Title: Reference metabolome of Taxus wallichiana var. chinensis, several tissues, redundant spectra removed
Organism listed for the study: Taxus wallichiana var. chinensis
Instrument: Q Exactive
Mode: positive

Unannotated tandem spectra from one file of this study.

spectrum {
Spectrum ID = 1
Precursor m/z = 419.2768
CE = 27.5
Peak;Product m/z;RelativeIntensity
1;103.908;2
2;147.117;2
3;199.806;3
4;274.955;2
5;275.266;3
6;284.915;2
7;419.276;100
}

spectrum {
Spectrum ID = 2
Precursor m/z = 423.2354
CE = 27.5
Peak;Product m/z;RelativeIntensity
1;67.055;1
2;109.102;1
3;131.105;1
4;145.842;1
5;222.778;1
6;376.284;1
7;423.235;100
}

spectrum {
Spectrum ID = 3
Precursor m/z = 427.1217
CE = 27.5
Peak;Product m/z;RelativeIntensity
1;84.911;6
2;98.976;8
3;143.002;5
4;158.997;6
5;161.011;4
6;170.998;5
7;173.011;5
8;177.007;8
9;191.022;4
10;201.008;7
11;219.018;7
12;227.922;4
13;233.042;100
14;234.050;4
15;242.036;4
16;243.056;7
17;247.012;7
18;251.043;63
19;253.077;5
20;265.025;4
21;269.054;52
22;277.077;55
23;295.088;12
24;303.092;5
25;307.034;5
26;307.087;6
27;337.043;5
28;409.118;6
}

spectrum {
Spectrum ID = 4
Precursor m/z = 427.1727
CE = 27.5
Peak;Product m/z;RelativeIntensity
1;164.129;1
2;203.103;1
3;221.747;1
4;246.113;1
5;247.115;1
6;253.112;1
7;265.071;1
8;265.102;2
9;283.121;1
10;427.172;100
}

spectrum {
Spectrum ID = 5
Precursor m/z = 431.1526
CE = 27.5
Peak;Product m/z;RelativeIntensity
1;185.923;1
2;313.091;5
3;431.152;100
}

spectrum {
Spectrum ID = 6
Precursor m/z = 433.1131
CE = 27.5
Peak;Product m/z;RelativeIntensity
1;271.060;100
2;433.112;4
}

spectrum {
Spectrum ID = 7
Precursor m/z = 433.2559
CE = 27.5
Peak;Product m/z;RelativeIntensity
1;67.055;1
2;75.938;1
3;81.070;2
4;105.034;6
5;135.044;1
6;158.153;1
7;172.965;1
8;269.067;2
9;433.256;100
}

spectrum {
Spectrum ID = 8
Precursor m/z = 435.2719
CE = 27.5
Peak;Product m/z;RelativeIntensity
1;67.055;1
2;81.070;1
3;95.050;1
4;105.034;27
5;105.070;1
6;112.120;1
7;115.865;1
8;162.189;1
9;195.116;1
10;199.112;1
11;211.111;2
12;211.900;1
13;223.111;3
14;225.128;1
15;227.105;1
16;253.122;1
17;296.059;1
18;435.271;100
}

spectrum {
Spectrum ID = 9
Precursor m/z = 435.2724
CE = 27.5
Peak;Product m/z;RelativeIntensity
1;57.016;1
2;72.022;1
3;79.055;1
4;81.070;1
5;90.062;1
6;105.034;2
7;147.117;1
8;325.654;1
9;365.878;1
10;417.262;2
11;435.272;100
}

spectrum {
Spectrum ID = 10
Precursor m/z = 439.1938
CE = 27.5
Peak;Product m/z;RelativeIntensity
1;277.141;1
2;374.978;1
3;439.193;100
}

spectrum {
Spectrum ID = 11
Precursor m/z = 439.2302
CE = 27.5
Peak;Product m/z;RelativeIntensity
1;93.127;1
2;190.077;1
3;317.715;1
4;374.980;1
5;439.230;100
}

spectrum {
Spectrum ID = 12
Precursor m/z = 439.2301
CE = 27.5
Peak;Product m/z;RelativeIntensity
1;254.310;1
2;264.176;1
3;439.230;100
}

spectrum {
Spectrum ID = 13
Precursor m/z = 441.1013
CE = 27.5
Peak;Product m/z;RelativeIntensity
1;63.903;1
2;84.912;2
3;98.919;2
4;98.976;1
5;145.941;1
6;158.997;2
7;170.997;2
8;190.981;1
9;201.007;5
10;219.018;4
11;261.028;5
12;279.038;2
13;321.051;1
14;365.105;2
15;441.100;100
}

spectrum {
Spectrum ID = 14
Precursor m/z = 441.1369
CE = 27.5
Peak;Product m/z;RelativeIntensity
1;51.940;1
2;53.003;1
3;74.103;1
4;97.979;1
5;123.044;1
6;240.804;1
7;245.045;1
8;292.062;1
9;311.863;1
10;434.168;1
11;441.136;100
}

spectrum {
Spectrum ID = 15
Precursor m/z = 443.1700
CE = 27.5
Peak;Product m/z;RelativeIntensity
1;81.034;53
2;97.029;66
3;131.049;62
4;133.028;11
5;133.065;11
6;137.060;100
7;143.085;9
8;145.065;9
9;147.044;42
10;149.060;46
11;150.068;20
12;151.075;11
13;161.060;55
14;162.067;96
15;163.075;51
16;173.059;9
17;175.075;25
18;177.055;25
19;179.070;9
20;187.075;24
21;203.070;9
22;215.070;9
23;217.086;9
24;263.091;9
25;285.111;18
26;297.113;46
27;425.160;24
28;443.176;62
}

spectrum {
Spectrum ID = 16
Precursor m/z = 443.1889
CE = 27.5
Peak;Product m/z;RelativeIntensity
1;137.165;1
2;312.716;1
3;333.079;5
4;403.348;1
5;439.951;1
6;443.189;100
}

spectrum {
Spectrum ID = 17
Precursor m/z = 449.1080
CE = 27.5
Peak;Product m/z;RelativeIntensity
1;287.055;100
2;449.108;4
}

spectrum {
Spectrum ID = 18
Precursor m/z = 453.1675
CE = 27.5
Peak;Product m/z;RelativeIntensity
1;55.973;1
2;69.386;1
3;78.374;1
4;109.418;1
5;118.708;1
6;121.810;1
7;164.272;1
8;453.167;100
}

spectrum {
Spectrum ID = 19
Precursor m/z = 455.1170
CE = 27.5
Peak;Product m/z;RelativeIntensity
1;83.068;1
2;98.976;2
3;112.896;1
4;143.019;1
5;146.996;1
6;173.012;1
7;185.030;1
8;201.007;1
9;219.018;5
10;219.072;1
11;245.051;4
12;251.043;7
13;269.054;7
14;277.077;1
15;321.102;2
16;365.094;1
17;413.098;3
18;455.117;100
}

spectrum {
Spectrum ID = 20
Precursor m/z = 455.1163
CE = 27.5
Peak;Product m/z;RelativeIntensity
1;112.896;17
2;163.890;1
3;182.101;1
4;198.843;1
5;455.116;100
}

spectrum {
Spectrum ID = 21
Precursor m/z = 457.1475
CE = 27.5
Peak;Product m/z;RelativeIntensity
1;69.034;1
2;75.097;1
3;120.892;1
4;124.075;2
5;131.049;2
6;147.045;1
7;239.058;2
8;252.165;1
9;257.069;2
10;295.081;1
11;328.256;1
12;457.143;100
}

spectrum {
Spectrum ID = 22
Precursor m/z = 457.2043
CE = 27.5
Peak;Product m/z;RelativeIntensity
1;54.965;1
2;137.060;3
3;295.150;1
4;313.162;1
5;457.204;100
}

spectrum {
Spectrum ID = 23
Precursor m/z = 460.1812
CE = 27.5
Peak;Product m/z;RelativeIntensity
1;59.050;19
2;85.029;3
3;96.081;4
4;101.060;11
5;106.065;34
6;108.081;65
7;123.068;5
8;124.076;20
9;129.055;40
10;134.060;18
11;136.076;15
12;152.071;94
13;170.081;23
14;442.167;2
15;460.179;100
}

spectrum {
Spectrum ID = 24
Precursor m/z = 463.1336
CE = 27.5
Peak;Product m/z;RelativeIntensity
1;98.976;39
2;116.986;9
3;124.991;5
4;131.002;5
5;143.002;8
6;149.012;5
7;155.002;6
8;158.996;30
9;161.012;26
10;173.012;6
11;177.007;8
12;179.023;37
13;180.975;4
14;191.023;7
15;197.033;7
16;221.033;47
17;239.044;100
18;257.054;8
19;281.054;55
20;403.112;87
}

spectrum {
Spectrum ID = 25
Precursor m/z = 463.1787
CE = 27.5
Peak;Product m/z;RelativeIntensity
1;85.029;1
2;123.044;1
3;124.039;1
4;463.178;100
}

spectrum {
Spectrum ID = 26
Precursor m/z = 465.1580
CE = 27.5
Peak;Product m/z;RelativeIntensity
1;66.901;1
2;70.975;1
3;116.015;1
4;123.044;4
5;128.031;1
6;225.110;1
7;266.734;1
8;274.000;1
9;311.114;1
10;465.157;100
}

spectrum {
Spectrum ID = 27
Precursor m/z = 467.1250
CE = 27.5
Peak;Product m/z;RelativeIntensity
1;101.009;2
2;119.019;8
3;145.035;2
4;169.035;42
5;185.029;9
6;187.045;38
7;195.050;2
8;197.029;8
9;205.056;3
10;211.045;3
11;213.061;2
12;215.040;8
13;223.045;2
14;229.055;35
15;247.066;11
16;257.051;5
17;275.061;100
18;283.066;6
19;293.071;9
20;301.076;25
21;303.057;10
22;311.060;2
23;329.071;11
24;347.081;4
25;389.093;8
26;407.103;36
27;425.113;13
28;467.125;6
}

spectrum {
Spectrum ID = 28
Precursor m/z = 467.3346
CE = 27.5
Peak;Product m/z;RelativeIntensity
1;56.040;1
2;57.071;2
3;64.061;2
4;95.086;2
5;109.101;3
6;158.207;2
7;467.334;100
}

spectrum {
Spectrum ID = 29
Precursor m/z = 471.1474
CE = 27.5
Peak;Product m/z;RelativeIntensity
1;105.034;1
2;109.869;1
3;263.796;1
4;471.147;100
}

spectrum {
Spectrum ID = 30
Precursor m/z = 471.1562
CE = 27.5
Peak;Product m/z;RelativeIntensity
1;119.019;2
2;157.035;5
3;161.030;3
4;167.019;3
5;175.045;3
6;183.050;2
7;185.029;5
8;199.045;3
9;201.061;3
10;203.040;4
11;277.077;100
12;295.087;38
13;411.136;8
14;471.158;9
}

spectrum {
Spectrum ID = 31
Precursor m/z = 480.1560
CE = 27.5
Peak;Product m/z;RelativeIntensity
1;70.066;5
2;143.019;13
3;145.034;3
4;155.019;11
5;161.030;9
6;167.019;8
7;173.030;7
8;179.019;3
9;185.030;25
10;197.030;11
11;198.061;100
12;203.040;5
13;210.061;10
14;215.039;6
15;216.072;40
16;227.040;10
17;228.072;5
18;240.071;5
19;245.050;73
20;257.051;3
21;258.082;28
22;263.062;6
23;288.092;5
24;300.093;3
25;305.072;8
26;318.103;10
27;365.090;11
28;480.156;28
}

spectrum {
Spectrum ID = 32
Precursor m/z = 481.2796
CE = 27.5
Peak;Product m/z;RelativeIntensity
1;69.034;15
2;85.029;30
3;93.070;19
4;95.086;28
5;97.029;16
6;105.070;16
7;107.086;41
8;109.101;20
9;119.086;39
10;120.081;30
11;121.101;26
12;133.101;23
13;145.101;18
14;149.096;17
15;157.102;16
16;159.116;20
17;161.096;31
18;163.112;17
19;173.130;15
20;175.112;27
21;201.127;21
22;301.180;33
23;301.216;23
24;319.190;25
25;319.227;26
26;343.227;46
27;463.268;18
28;481.286;100
}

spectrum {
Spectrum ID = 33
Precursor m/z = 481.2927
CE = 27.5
Peak;Product m/z;RelativeIntensity
1;152.840;1
2;355.189;1
3;355.224;34
4;481.292;100
}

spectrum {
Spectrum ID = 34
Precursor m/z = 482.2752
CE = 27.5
Peak;Product m/z;RelativeIntensity
1;135.080;7
2;145.065;100
3;147.080;5
4;163.075;28
5;183.117;4
6;199.112;3
7;205.086;15
8;207.117;6
9;225.129;3
10;239.179;3
11;249.165;6
12;265.107;19
13;267.174;15
14;285.185;8
15;327.195;23
16;345.206;3
17;482.275;11
}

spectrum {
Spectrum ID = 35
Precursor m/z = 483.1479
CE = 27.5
Peak;Product m/z;RelativeIntensity
1;98.976;1
2;108.964;1
3;123.055;10
4;158.996;3
5;177.007;1
6;234.990;1
7;236.992;1
8;237.029;1
9;309.051;1
10;309.085;1
11;353.073;1
12;483.147;100
}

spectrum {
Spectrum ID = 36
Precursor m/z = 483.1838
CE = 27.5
Peak;Product m/z;RelativeIntensity
1;69.034;1
2;81.070;1
3;85.029;2
4;93.070;1
5;95.050;1
6;95.086;1
7;105.026;1
8;105.034;1
9;107.086;1
10;109.101;1
11;117.970;1
12;119.085;1
13;137.060;1
14;147.117;1
15;234.989;1
16;235.132;1
17;285.220;1
18;303.231;1
19;483.183;100
}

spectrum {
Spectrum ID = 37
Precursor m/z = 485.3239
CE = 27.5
Peak;Product m/z;RelativeIntensity
1;71.357;1
2;84.136;1
3;92.275;1
4;245.087;1
5;364.604;1
6;393.567;1
7;467.317;1
8;485.323;100
}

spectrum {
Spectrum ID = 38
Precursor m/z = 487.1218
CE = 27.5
Peak;Product m/z;RelativeIntensity
1;71.050;1
2;80.082;1
3;85.029;2
4;85.065;2
5;94.942;1
6;127.076;2
7;139.039;1
8;170.996;1
9;219.018;1
10;237.027;1
11;246.754;1
12;307.165;1
13;487.121;100
}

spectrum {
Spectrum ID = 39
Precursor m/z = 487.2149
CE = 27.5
Peak;Product m/z;RelativeIntensity
1;355.171;3
2;487.214;100
}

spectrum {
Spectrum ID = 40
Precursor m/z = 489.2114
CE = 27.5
Peak;Product m/z;RelativeIntensity
1;181.064;2
2;209.060;4
3;225.090;2
4;227.070;3
5;239.106;3
6;243.065;2
7;267.102;2
8;269.117;17
9;285.113;4
10;309.148;3
11;327.159;100
12;489.211;45
}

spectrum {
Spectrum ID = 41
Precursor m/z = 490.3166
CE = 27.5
Peak;Product m/z;RelativeIntensity
1;67.970;6
2;108.964;7
3;154.936;6
4;189.776;7
5;216.803;7
6;236.043;6
7;490.316;100
}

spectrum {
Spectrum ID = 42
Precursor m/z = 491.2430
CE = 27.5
Peak;Product m/z;RelativeIntensity
1;69.071;14
2;81.071;12
3;83.050;40
4;95.050;24
5;105.034;100
6;105.070;47
7;109.065;11
8;119.049;10
9;131.049;67
10;133.065;14
11;137.060;82
12;147.044;34
13;149.060;14
14;151.075;13
15;162.068;70
16;163.076;63
17;177.054;11
18;183.080;12
19;185.096;33
20;197.096;12
21;211.110;19
22;223.112;21
23;225.128;12
24;227.107;14
25;269.153;14
26;283.169;10
27;311.165;25
28;473.232;35
}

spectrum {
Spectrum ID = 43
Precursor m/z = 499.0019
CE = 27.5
Peak;Product m/z;RelativeIntensity
1;136.940;4
2;268.982;100
}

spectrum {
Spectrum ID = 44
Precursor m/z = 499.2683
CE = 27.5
Peak;Product m/z;RelativeIntensity
1;63.028;2
2;67.055;4
3;68.094;2
4;81.070;3
5;85.029;3
6;93.070;3
7;95.086;3
8;137.969;2
9;159.064;2
10;266.799;2
11;453.414;3
12;499.264;100
}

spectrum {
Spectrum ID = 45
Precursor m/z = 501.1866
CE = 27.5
Peak;Product m/z;RelativeIntensity
1;57.034;19
2;85.065;36
3;106.029;3
4;124.040;15
5;195.089;3
6;208.097;94
7;217.097;3
8;268.082;3
9;352.140;7
10;441.120;4
11;501.186;100
}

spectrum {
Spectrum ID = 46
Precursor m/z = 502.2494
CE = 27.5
Peak;Product m/z;RelativeIntensity
1;69.071;2
2;85.029;2
3;86.097;100
4;132.102;67
}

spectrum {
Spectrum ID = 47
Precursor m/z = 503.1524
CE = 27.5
Peak;Product m/z;RelativeIntensity
1;92.946;1
2;155.030;1
3;265.084;2
4;309.111;4
5;472.272;1
6;503.148;100
}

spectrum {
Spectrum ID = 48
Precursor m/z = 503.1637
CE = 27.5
Peak;Product m/z;RelativeIntensity
1;72.005;1
2;85.082;1
3;98.976;1
4;129.998;1
5;140.905;1
6;185.893;1
7;221.035;1
8;221.060;1
9;443.061;3
10;503.164;100
}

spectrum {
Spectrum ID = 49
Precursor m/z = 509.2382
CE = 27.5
Peak;Product m/z;RelativeIntensity
1;93.070;51
2;95.086;26
3;105.070;48
4;107.086;25
5;109.065;48
6;119.086;35
7;121.065;27
8;123.081;26
9;133.065;70
10;133.101;25
11;135.080;24
12;145.101;41
13;147.081;23
14;157.102;31
15;171.117;30
16;181.101;29
17;195.117;36
18;199.112;37
19;207.117;26
20;265.158;36
21;283.170;36
22;293.153;39
23;311.164;74
24;329.175;100
25;347.185;26
26;371.186;32
27;389.197;47
28;509.234;57
}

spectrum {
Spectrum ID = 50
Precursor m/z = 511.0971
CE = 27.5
Peak;Product m/z;RelativeIntensity
1;91.055;4
2;98.976;11
3;112.991;25
4;131.002;20
5;149.012;7
6;158.996;24
7;173.012;100
8;177.006;7
9;187.028;5
10;191.023;34
11;193.016;16
12;193.037;11
13;201.007;4
14;211.049;4
15;219.017;19
16;233.032;9
17;234.990;10
18;235.026;6
19;237.027;14
20;247.027;7
21;263.043;9
22;281.054;15
23;337.054;12
24;337.082;22
25;355.090;12
26;449.097;5
27;493.085;40
28;511.093;18
}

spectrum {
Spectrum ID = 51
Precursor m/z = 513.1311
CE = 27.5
Peak;Product m/z;RelativeIntensity
1;85.029;3
2;98.976;3
3;133.034;3
4;157.035;4
5;158.996;4
6;159.050;3
7;171.050;4
8;173.012;3
9;173.029;3
10;177.043;6
11;177.061;8
12;178.049;3
13;219.018;7
14;219.071;35
15;221.052;5
16;231.071;35
17;233.087;10
18;237.028;4
19;245.051;28
20;255.071;17
21;259.067;5
22;261.082;4
23;273.082;12
24;305.108;3
25;321.104;100
26;339.095;5
27;495.117;7
28;513.127;99
}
